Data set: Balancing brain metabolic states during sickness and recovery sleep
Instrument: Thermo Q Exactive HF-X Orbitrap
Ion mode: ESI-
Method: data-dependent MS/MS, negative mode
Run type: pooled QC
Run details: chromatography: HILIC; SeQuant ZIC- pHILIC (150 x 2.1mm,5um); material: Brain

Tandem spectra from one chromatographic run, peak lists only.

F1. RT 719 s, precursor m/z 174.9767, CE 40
78.9590 42.5
156.9460 100.0

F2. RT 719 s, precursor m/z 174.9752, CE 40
78.9590 40.1
156.9461 100.0

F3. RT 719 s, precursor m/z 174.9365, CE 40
78.9590 42.3
156.9460 100.0

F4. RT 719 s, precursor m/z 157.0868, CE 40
78.9590 100.0

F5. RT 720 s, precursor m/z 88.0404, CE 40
65.0346 4.0
78.9590 100.0
80.9633 94.9
88.0404 55.5

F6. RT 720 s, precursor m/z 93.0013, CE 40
65.0395 30.1
73.0115 40.2
74.9908 100.0
76.9877 60.5
93.0013 45.8

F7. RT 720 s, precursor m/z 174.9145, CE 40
78.9590 42.3
156.9460 100.0

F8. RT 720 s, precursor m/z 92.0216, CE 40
60.9666 6.0
74.9907 31.6
75.9902 100.0
75.9943 16.4
92.0206 17.4

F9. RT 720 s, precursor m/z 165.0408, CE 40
74.9907 9.0
78.9590 9.9
79.9572 8.0
121.0295 39.7
149.0095 100.0
156.9466 6.5
165.0405 19.8

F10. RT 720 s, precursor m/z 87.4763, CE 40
78.9590 100.0

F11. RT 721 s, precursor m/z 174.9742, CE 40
78.9590 42.0
156.9461 100.0

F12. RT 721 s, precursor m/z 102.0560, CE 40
53.9744 7.0
73.0294 44.3
102.0560 100.0

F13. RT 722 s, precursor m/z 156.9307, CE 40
78.9590 100.0

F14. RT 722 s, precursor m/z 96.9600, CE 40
78.9590 100.0
96.9602 20.5

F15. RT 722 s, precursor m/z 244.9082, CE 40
78.9593 3.0
216.1752 3.1
244.9081 100.0

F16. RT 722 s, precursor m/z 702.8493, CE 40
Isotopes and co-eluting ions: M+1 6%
78.9588 7.3
156.9461 59.9
174.9567 100.0
350.9206 40.5

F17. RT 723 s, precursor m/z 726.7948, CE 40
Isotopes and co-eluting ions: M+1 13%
78.9590 9.9
156.9462 14.0
276.8899 13.3
278.8689 27.1
338.8580 5.5
356.8561 47.5
374.8673 100.0
550.8312 21.8

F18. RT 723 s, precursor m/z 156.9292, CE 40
78.9590 100.0

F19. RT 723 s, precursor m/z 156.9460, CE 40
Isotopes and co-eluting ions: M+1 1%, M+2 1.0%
78.9590 100.0
156.9461 88.6

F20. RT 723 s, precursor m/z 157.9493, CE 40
78.9590 100.0
79.9632 7.9
80.9632 5.3
157.9496 80.3

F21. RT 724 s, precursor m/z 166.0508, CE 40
68.9957 21.2
78.9591 7.0
79.9574 51.6
80.9653 3.2
136.0532 5.4
150.0097 4.7
156.9460 8.9
166.0540 100.0

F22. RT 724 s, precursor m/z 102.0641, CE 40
73.0294 57.4
93.1217 11.2
100.0405 10.7
102.0641 100.0

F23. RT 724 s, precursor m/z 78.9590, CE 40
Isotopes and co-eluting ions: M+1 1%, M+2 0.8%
78.9590 100.0

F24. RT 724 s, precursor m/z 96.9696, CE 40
78.9590 100.0
96.9696 18.2

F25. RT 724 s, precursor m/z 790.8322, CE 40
78.9590 9.5
156.9462 53.3
174.9567 100.0
304.2714 5.4
350.9211 32.5

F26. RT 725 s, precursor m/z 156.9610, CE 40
78.9590 100.0

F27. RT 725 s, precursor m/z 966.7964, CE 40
78.9589 10.3
156.9461 58.8
174.9568 100.0
350.9207 32.3
526.8847 10.0

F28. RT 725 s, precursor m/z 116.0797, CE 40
73.0294 8.3
99.9258 100.0
116.0797 19.6

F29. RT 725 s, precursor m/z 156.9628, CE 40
78.9590 100.0

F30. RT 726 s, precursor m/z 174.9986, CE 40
78.9591 41.2
156.9462 100.0

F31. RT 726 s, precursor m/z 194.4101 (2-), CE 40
55.4923 6.1
76.9796 11.0
78.9590 100.0
116.1567 6.3
147.7151 6.1
156.9458 20.8
166.5554 6.0
176.8951 36.8
185.4048 23.5
231.2641 7.9
231.8750 7.1
309.8599 7.6

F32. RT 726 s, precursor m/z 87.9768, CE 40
78.9591 100.0
80.9633 68.9

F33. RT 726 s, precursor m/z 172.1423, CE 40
78.9189 10.5
172.1425 100.0

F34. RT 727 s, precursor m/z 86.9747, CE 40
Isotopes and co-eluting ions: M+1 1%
78.9591 100.0

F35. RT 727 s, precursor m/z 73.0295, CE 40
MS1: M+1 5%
58.8875 0.6
73.0295 100.0

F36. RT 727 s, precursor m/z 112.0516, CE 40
68.9958 8.6
70.0297 3.7
85.0291 0.9
112.0516 100.0

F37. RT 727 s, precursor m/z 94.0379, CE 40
66.0348 9.9
75.9903 3.5
76.9700 42.2
78.9591 39.4
94.0379 100.0

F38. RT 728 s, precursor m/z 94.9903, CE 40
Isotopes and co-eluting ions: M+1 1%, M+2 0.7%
76.9701 92.5
78.9591 100.0
94.9904 66.1

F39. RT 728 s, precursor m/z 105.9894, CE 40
59.9964 100.0
71.8933 4.1
78.9590 58.3
105.9893 17.9

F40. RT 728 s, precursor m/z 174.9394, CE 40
78.9590 43.2
156.9460 100.0

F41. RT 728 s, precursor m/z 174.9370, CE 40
78.9590 41.1
156.9461 100.0

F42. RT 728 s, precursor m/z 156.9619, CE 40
78.9591 100.0

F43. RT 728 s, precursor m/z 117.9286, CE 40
78.9591 7.3
100.9259 24.1
117.9286 100.0

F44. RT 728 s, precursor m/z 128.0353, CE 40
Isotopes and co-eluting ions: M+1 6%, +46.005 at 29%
57.4814 1.1
64.2559 1.0
70.2721 1.2
82.0296 1.1
91.5905 1.3
126.3379 1.1
128.0353 100.0

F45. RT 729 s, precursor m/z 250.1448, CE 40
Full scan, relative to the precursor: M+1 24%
78.9592 8.7
85.1099 1.4
90.9645 1.6
151.1787 1.6
178.0509 12.7
179.0585 4.2
194.8206 1.6
216.8512 6.1
218.1178 2.6
231.8746 11.3
234.7290 1.7
244.8579 2.3
250.1450 100.0

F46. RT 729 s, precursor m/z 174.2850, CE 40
78.9590 42.5
156.9459 100.0

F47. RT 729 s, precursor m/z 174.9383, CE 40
78.9590 42.6
156.9461 100.0

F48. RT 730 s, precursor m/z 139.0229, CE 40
62.9640 22.4
78.9590 22.5
109.0249 48.2
111.0084 3.8
139.0235 100.0

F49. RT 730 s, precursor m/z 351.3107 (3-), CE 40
78.9590 9.4
156.9460 66.1
174.9567 100.0

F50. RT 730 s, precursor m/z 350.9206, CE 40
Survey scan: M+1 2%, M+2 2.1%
78.9589 11.1
156.9460 59.6
174.9566 100.0

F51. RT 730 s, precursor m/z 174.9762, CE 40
78.9590 42.2
156.9460 100.0
